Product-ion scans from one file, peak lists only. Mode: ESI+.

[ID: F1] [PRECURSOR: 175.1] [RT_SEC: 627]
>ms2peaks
{60.0, 53}
{69.9, 6}
{112.0, 4}
{114.0, 4}
{115.3, 4}
{116.0, 51}
{130.1, 39}
{139.9, 3}
{157.0, 78}
{158.0, 100}
//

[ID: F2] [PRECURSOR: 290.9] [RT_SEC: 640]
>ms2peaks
{206.8, 100}
//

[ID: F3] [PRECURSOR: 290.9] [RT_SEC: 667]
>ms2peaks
{206.8, 100}
//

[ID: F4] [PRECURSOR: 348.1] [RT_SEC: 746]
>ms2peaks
{119.0, 5}
{135.9, 100}
//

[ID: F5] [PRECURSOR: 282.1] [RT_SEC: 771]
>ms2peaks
{150.0, 100}
//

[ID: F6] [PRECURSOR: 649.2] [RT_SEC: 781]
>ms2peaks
{307.2, 17}
{324.9, 8}
{343.0, 8}
{360.7, 4}
{478.0, 20}
{613.2, 100}
//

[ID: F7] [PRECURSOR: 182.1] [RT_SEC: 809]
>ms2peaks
{136.1, 25}
{165.0, 100}
//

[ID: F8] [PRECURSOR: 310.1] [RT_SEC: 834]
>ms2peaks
{130.0, 70}
{163.9, 5}
{179.1, 4}
{181.1, 14}
{195.0, 3}
{213.2, 14}
{292.0, 100}
//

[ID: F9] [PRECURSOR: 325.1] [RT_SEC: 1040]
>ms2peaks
{127.0, 6}
{144.9, 11}
{162.8, 13}
{258.8, 9}
{268.2, 81}
{269.2, 100}
{271.0, 15}
{288.3, 7}
{288.9, 46}
{307.1, 6}
//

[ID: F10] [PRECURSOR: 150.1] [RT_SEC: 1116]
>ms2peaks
{104.0, 30}
{132.9, 100}
//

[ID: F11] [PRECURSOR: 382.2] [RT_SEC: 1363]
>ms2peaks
{220.1, 100}
{364.2, 4}
//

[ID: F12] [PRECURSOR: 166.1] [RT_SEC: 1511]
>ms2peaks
{119.9, 100}
{149.0, 4}
//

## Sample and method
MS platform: LTQ-FT
